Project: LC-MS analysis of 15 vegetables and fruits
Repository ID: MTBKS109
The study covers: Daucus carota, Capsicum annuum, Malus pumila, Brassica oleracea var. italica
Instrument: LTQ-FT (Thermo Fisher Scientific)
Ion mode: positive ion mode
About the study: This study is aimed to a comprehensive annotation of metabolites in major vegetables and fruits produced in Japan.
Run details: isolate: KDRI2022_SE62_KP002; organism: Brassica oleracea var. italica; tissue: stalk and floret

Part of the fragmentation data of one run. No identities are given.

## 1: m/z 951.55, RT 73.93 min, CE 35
             mass RelativeIntensity
-----------------------------------
           335.28                51
           336.21                 6
           476.10               100
           477.18                10

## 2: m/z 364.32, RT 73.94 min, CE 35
             mass RelativeIntensity
-----------------------------------
           149.05                 3
           305.24               100

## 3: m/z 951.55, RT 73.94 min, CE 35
             mass RelativeIntensity
-----------------------------------
           335.25                96
           336.23                29
           337.30                 6
           476.12                67
           477.21               100
           478.11                19
           781.61                 7
           790.47                13
           804.53                12
           920.32                 8

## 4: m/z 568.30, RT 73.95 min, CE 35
             mass RelativeIntensity
-----------------------------------
           302.26                 4
           336.17                19
           364.24                48
           421.25               100
           439.15                59
           493.25                 7
           550.31                 5

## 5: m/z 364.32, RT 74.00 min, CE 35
             mass RelativeIntensity
-----------------------------------
           149.11                 3
           305.24               100

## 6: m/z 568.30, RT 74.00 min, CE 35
             mass RelativeIntensity
-----------------------------------
           302.34                 4
           336.18                18
           364.24                45
           421.25               100
           439.15                57
           493.19                 8
           550.43                 4

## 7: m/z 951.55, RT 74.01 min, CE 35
             mass RelativeIntensity
-----------------------------------
           335.22                21
           336.24                26
           337.13                14
           476.12               100
           477.17                68
           478.16                32
           791.42                22
           905.17                 5
           933.65                 6
           935.47                 7

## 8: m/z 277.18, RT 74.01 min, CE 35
             mass RelativeIntensity
-----------------------------------
           235.11               100

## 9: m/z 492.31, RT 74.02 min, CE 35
             mass RelativeIntensity
-----------------------------------
           184.04                35
           474.38               100

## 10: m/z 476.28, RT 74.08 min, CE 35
             mass RelativeIntensity
-----------------------------------
           335.23               100
           458.22                 4

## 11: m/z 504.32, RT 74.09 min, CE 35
             mass RelativeIntensity
-----------------------------------
           215.11                13
           233.11                23
           307.27                13
           325.13               100
           469.31                22
           470.27                 6
           476.17                 7
           477.21                 9
           486.28                27
           486.94                27

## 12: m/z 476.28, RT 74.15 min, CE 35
             mass RelativeIntensity
-----------------------------------
           335.24               100
           458.16                 4

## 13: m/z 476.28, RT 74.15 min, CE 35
             mass RelativeIntensity
-----------------------------------
           335.25                37
           336.26               100
           459.22                 5

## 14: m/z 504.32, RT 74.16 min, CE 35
             mass RelativeIntensity
-----------------------------------
           183.95                 7
           233.09                20
           325.21               100
           365.18                 6
           392.14                 6
           442.69                 6
           469.17                25
           473.43                 8
           486.06                28
           486.80                49

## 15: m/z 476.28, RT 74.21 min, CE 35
             mass RelativeIntensity
-----------------------------------
           335.28               100
           458.24                 4

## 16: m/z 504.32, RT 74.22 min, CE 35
             mass RelativeIntensity
-----------------------------------
           233.13                28
           237.25                10
           307.16                16
           325.10               100
           388.58                14
           399.07                12
           469.30                16
           481.70                30
           486.25                72
           487.15                22

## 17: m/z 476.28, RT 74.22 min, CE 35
             mass RelativeIntensity
-----------------------------------
           335.23                33
           336.25               100
           459.28                 5

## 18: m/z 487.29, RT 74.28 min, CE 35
             mass RelativeIntensity
-----------------------------------
           203.25                10
           371.08                 8
           391.22                31
           415.46                16
           431.18                11
           433.34                10
           443.35                52
           451.21                28
           469.45               100
           470.48                11

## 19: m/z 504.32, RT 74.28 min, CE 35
             mass RelativeIntensity
-----------------------------------
           232.98                18
           234.09                30
           263.08                92
           289.12                17
           325.01                43
           326.16               100
           407.38                14
           470.33                32
           486.91                33
           487.66                87

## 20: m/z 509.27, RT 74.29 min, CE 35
             mass RelativeIntensity
-----------------------------------
           185.05                37
           259.13                16
           287.24                 7
           292.61                 5
           347.32               100
           348.29                 9
           401.17                11
           453.22                15
           475.93                 8
           491.22                32

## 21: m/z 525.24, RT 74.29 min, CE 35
             mass RelativeIntensity
-----------------------------------
           275.19                32
           289.06                59
           348.98                48
           400.33                25
           405.49                32
           435.18                41
           479.19                45
           483.37                30
           506.56               100
           507.51                68

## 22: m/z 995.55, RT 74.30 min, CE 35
             mass RelativeIntensity
-----------------------------------
           365.17                60
           545.29                47
           659.72                35
           734.45                69
           759.14                51
           833.30               100
           853.53                57
           951.79                28
           978.01                51
           979.18                95

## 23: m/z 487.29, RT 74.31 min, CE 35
             mass RelativeIntensity
-----------------------------------
           183.17                16
           362.64                16
           378.45                11
           389.67                10
           405.81                10
           443.28                64
           451.18                27
           457.75                19
           469.28               100
           470.35                12

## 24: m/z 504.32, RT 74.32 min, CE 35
             mass RelativeIntensity
-----------------------------------
           216.16                21
           234.19                24
           263.10                71
           308.13                19
           324.61                20
           325.41                52
           326.23               100
           470.18                52
           473.18                27
           487.68                58

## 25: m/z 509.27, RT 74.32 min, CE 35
             mass RelativeIntensity
-----------------------------------
           184.97                33
           258.93                17
           293.17                 5
           347.28               100
           348.25                 8
           401.42                 6
           453.28                11
           476.17                 6
           491.26                17
           492.29                 9

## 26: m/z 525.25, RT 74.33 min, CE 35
             mass RelativeIntensity
-----------------------------------
           275.02                39
           289.03                41
           293.25                23
           337.24                24
           363.26                40
           389.45                25
           467.46                37
           506.26                28
           507.45               100
           515.81                23

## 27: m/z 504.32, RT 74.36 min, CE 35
             mass RelativeIntensity
-----------------------------------
           233.23                27
           263.13                97
           325.29                35
           326.20               100
           377.87                21
           425.43                11
           434.21                12
           470.28                16
           472.83                15
           487.48                80

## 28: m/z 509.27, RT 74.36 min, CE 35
             mass RelativeIntensity
-----------------------------------
           184.02                 5
           185.01                33
           202.86                 7
           259.14                30
           347.17               100
           348.27                15
           401.29                 7
           453.34                 7
           476.21                 6
           491.32                30

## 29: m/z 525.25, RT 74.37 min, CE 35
             mass RelativeIntensity
-----------------------------------
           275.10                47
           292.89                27
           348.85                41
           363.31                24
           368.46                28
           393.34                43
           434.47                26
           477.06                25
           506.30               100
           507.21                98

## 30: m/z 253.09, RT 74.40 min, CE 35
             mass RelativeIntensity
-----------------------------------
           128.89                 8
           129.90                17
           150.89                99
           151.90               100
           153.08                 7
           205.99                11
           226.06                20
           236.13                30
           239.09                30
           253.09                37

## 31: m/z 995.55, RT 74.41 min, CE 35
             mass RelativeIntensity
-----------------------------------
           423.26                23
           483.31                16
           506.90                27
           517.00                18
           669.68                39
           833.17                79
           900.84                25
           962.80                32
           977.43               100
           981.04                29

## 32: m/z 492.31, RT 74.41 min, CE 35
             mass RelativeIntensity
-----------------------------------
           183.90                37
           474.24               100

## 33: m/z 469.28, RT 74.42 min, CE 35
             mass RelativeIntensity
-----------------------------------
           158.93                15
           215.16                36
           233.12                28
           307.21               100
           341.23                19
           377.26                26
           415.23                41
           433.21                29
           450.75                20
           451.37                76

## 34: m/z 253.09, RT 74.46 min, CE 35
             mass RelativeIntensity
-----------------------------------
           128.89                 8
           129.96                16
           150.94               100
           152.03                76
           198.08                19
           206.02                 9
           226.15                17
           236.06                27
           239.06                29
           253.05                17

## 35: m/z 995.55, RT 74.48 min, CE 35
             mass RelativeIntensity
-----------------------------------
           491.28                51
           600.21                37
           735.55                55
           815.51                45
           822.76                56
           830.58                61
           896.37                37
           930.48               100
           931.34                47
           977.43                97

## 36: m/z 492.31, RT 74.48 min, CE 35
             mass RelativeIntensity
-----------------------------------
           183.97                52
           474.36               100
           475.24                 4

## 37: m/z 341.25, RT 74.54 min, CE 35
             mass RelativeIntensity
-----------------------------------
           307.22                 4
           325.20               100

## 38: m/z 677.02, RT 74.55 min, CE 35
             mass RelativeIntensity
-----------------------------------
           338.17                36
           515.07                34
           535.50                32
           583.53                26
           627.18                43
           640.30                68
           641.33                45
           647.32                43
           658.36               100
           659.39                40

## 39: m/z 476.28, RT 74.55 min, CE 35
             mass RelativeIntensity
-----------------------------------
           335.35                22
           336.32               100
           459.20                 8

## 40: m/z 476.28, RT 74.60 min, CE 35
             mass RelativeIntensity
-----------------------------------
           335.23               100
           458.21                 5

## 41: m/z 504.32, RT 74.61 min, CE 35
             mass RelativeIntensity
-----------------------------------
           307.30                15
           318.34                13
           325.20                87
           332.25                11
           406.26                26
           412.26                13
           469.40                16
           486.12               100
           486.92                11
           495.38                37

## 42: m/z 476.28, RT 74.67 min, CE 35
             mass RelativeIntensity
-----------------------------------
           335.21               100
           458.13                 7

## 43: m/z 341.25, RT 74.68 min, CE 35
             mass RelativeIntensity
-----------------------------------
           307.15                 3
           325.22               100

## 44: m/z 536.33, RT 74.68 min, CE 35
             mass RelativeIntensity
-----------------------------------
           184.05                25
           518.32               100

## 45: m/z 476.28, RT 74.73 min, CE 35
             mass RelativeIntensity
-----------------------------------
           335.24               100
           458.12                15

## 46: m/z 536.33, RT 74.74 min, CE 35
             mass RelativeIntensity
-----------------------------------
           183.97                22
           518.35               100

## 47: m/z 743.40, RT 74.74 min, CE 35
             mass RelativeIntensity
-----------------------------------
           311.90                31
           483.66                48
           501.19                33
           563.38                38
           581.38                77
           621.49                45
           681.36                41
           707.31                74
           724.76               100
           725.47                43

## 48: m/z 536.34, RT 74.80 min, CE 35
             mass RelativeIntensity
-----------------------------------
           184.09                30
           518.39               100

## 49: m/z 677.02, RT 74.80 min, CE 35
             mass RelativeIntensity
-----------------------------------
           367.30                30
           371.05                29
           413.29                42
           513.61                83
           514.30                84
           515.47                33
           615.11                36
           640.82                33
           658.41               100
           659.39                54

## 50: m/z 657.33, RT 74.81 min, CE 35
             mass RelativeIntensity
-----------------------------------
           204.08                48
           220.06                16
           275.15                64
           291.15                42
           493.33                63
           495.42                53
           511.27               100
           638.56                12
           639.37                30
           640.41                29

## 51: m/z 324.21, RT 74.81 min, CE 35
             mass RelativeIntensity
-----------------------------------
           211.99                 4
           268.12               100

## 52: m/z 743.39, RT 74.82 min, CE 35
             mass RelativeIntensity
-----------------------------------
           237.75                23
           431.22                25
           469.68                28
           519.82                27
           622.25                34
           664.39                29
           668.53                32
           701.08                32
           724.40               100
           725.27                38

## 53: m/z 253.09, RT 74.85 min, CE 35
             mass RelativeIntensity
-----------------------------------
           128.91                16
           130.01                 8
           150.87                87
           151.97               100
           206.05                13
           208.19                11
           226.13                19
           236.01                28
           239.22                26
           253.06                62

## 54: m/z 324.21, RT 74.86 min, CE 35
             mass RelativeIntensity
-----------------------------------
           212.00                 4
           268.12               100

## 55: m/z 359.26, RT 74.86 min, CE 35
             mass RelativeIntensity
-----------------------------------
           135.00                 7
           197.03                 5
           247.14                 4
           251.09                 4
           265.01                 7
           276.03                 4
           323.30                 5
           341.25               100
           342.34                14
           343.28                 6

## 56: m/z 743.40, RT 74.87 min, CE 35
             mass RelativeIntensity
-----------------------------------
           483.31               100
           580.45                37
           581.51                79
           622.38                52
           667.07                40
           696.74                62
           706.87                92
           724.59                64
           725.53                63
           743.23                55

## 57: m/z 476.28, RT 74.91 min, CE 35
             mass RelativeIntensity
-----------------------------------
           261.11                 3
           262.27                 5
           335.24                49
           336.22                73
           415.21                 4
           416.27                11
           458.21                50
           459.27               100

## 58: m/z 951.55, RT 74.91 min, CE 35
             mass RelativeIntensity
-----------------------------------
           335.20                 4
           458.20                11
           476.18               100
           744.76                 5
           769.40                 5
           817.73                 5
           829.50                 6
           913.73                 7
           915.20                 5
           933.54                 7

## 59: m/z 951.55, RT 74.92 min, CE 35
             mass RelativeIntensity
-----------------------------------
           335.43                13
           336.21                 7
           415.27                 9
           458.18                10
           476.19               100
           477.24                34
           878.68                12
           887.47                 6
           933.76                10
           934.53                 7

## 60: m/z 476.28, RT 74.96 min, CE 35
             mass RelativeIntensity
-----------------------------------
           261.26                 5
           335.28                73
           336.27                73
           415.22                 8
           416.20                 9
           458.21                75
           459.24               100
